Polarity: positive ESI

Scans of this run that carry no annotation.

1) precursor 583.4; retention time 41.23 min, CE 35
strong (>30%): 491.3
medium (5-30%): 565.3 221.3 425.4 399.3 477.4 377.3
weak (<5%): 385.3 364.4 261.3 209.4 438.3 175.2 287.3

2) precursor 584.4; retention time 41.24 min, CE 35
strong (>30%): 492.3
medium (5-30%): 491.2 566.4 221.1 426.4 222.3 478.3 425.4
weak (<5%): 386.3 565.5 400.2 391.3 399.3 378.2

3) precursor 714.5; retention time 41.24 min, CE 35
strong (>30%): 573.5

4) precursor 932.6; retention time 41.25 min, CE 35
strong (>30%): 886.5 655.5 628.8 888.7 806.3
medium (5-30%): 682.2 756.9 904.6 496.3 752.3 793.5 914.4

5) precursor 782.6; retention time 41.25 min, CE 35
strong (>30%): 502.5 520.3
medium (5-30%): 596.3 484.8 641.2 764.4 597.7 736.3 477.3 436.1 652.3 480.0 620.9 506.5

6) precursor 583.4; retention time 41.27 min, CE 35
strong (>30%): 491.3
medium (5-30%): 565.4 425.3 221.3 399.3 477.4 385.3
weak (<5%): 209.3 377.4 364.2 235.2 247.3 375.3 547.5

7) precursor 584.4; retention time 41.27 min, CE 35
strong (>30%): 492.4
medium (5-30%): 491.3 566.4 221.1 222.2 426.4
weak (<5%): 400.4 386.3 399.7 565.6 425.3 365.3 378.4 377.5

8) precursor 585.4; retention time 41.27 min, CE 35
strong (>30%): 493.4 492.5
medium (5-30%): 567.5 491.7 222.2 221.3 479.3 427.4 223.2 426.3 549.3 387.4 378.3 400.4

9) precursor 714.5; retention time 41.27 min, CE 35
strong (>30%): 573.5

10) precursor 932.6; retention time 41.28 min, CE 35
strong (>30%): 752.5 643.3 604.5 656.2 405.3 888.8
medium (5-30%): 595.4

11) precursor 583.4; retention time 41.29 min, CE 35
strong (>30%): 491.3
medium (5-30%): 565.4 221.3 425.3
weak (<5%): 399.4 207.3 477.3 377.3 285.2 331.4 385.3 223.2 209.2 291.2

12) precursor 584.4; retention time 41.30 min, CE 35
strong (>30%): 492.4 491.3
medium (5-30%): 566.5 565.4 221.2 426.3 222.2 425.3 377.2 385.3 399.3
weak (<5%): 400.4 478.3 548.4

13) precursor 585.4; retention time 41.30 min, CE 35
strong (>30%): 493.3 492.2
medium (5-30%): 567.3 221.2 222.2
weak (<5%): 427.4 401.3 478.2 223.1 386.6 426.3 387.5 378.4 479.4

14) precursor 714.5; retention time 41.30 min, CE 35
strong (>30%): 573.4

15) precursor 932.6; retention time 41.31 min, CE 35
strong (>30%): 486.2 681.4 797.2 611.4 770.3 335.3 819.6 914.8
medium (5-30%): 877.5 873.0 886.6

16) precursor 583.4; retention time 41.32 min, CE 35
strong (>30%): 491.4
medium (5-30%): 221.2 425.3 565.4 399.4 385.3 377.2
weak (<5%): 209.3 247.3 477.4 364.3 359.4 375.2 207.2

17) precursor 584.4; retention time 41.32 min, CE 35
strong (>30%): 492.3
medium (5-30%): 491.3 566.3 426.4 221.1 478.5 222.2
weak (<5%): 425.3 386.3 548.5 378.3 247.0 400.3 399.5

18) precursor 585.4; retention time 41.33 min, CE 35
strong (>30%): 493.4 492.3
medium (5-30%): 567.4 222.3 427.3 221.2 491.5 566.4 426.3
weak (<5%): 401.4 377.3 479.4 223.3 400.4

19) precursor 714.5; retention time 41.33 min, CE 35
strong (>30%): 573.4

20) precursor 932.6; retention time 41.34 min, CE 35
strong (>30%): 599.4 543.9 673.5 533.1 580.6
medium (5-30%): 888.8 858.2 904.3

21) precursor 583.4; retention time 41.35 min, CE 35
strong (>30%): 491.3
medium (5-30%): 565.4 221.2 425.3 477.4 399.4 385.2
weak (<5%): 209.3 377.2 547.4 364.3 201.3 375.4 359.3

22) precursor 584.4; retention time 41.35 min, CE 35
strong (>30%): 492.4
medium (5-30%): 491.3 566.4 221.1 426.3 222.3 400.3
weak (<5%): 425.4 478.4 399.3 378.3 365.2 376.3 565.7

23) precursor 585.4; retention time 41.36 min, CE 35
strong (>30%): 493.4 492.3
medium (5-30%): 567.3 221.2 222.2 427.4 401.4 426.4 400.3
weak (<5%): 491.3 378.4 549.4 479.5 365.4

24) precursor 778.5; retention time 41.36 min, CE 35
strong (>30%): 717.5 518.2 500.5 585.6 719.1 734.7 657.1 427.0 389.3
medium (5-30%): 455.3 637.1 411.8 735.5 401.2

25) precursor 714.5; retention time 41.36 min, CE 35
strong (>30%): 573.4

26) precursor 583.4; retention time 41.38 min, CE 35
strong (>30%): 491.3
medium (5-30%): 565.3 221.3 425.3 399.3 385.3
weak (<5%): 377.4 375.3 209.3 247.2 235.3 477.4 509.4 287.3

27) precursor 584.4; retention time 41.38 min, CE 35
strong (>30%): 492.3 491.4
medium (5-30%): 566.4 221.3 426.3
weak (<5%): 400.5 222.3 425.2 207.2 478.3 378.3 399.4 386.3 203.3

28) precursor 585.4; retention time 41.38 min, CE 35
strong (>30%): 493.4 492.3
medium (5-30%): 567.4 222.2 491.3 221.2 427.3 426.2 400.3 401.2
weak (<5%): 479.4 376.5 566.4 209.3

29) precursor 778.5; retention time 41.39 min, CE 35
strong (>30%): 500.6 356.7 726.3 636.7 518.7
medium (5-30%): 678.1 545.5 759.5 760.6 518.0 704.0 455.4 567.3 761.4

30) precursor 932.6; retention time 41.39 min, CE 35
strong (>30%): 572.3 683.5 726.5 608.3 617.4 487.3 433.1 609.6 801.2 811.2 709.3
medium (5-30%): 455.3 752.4 524.4
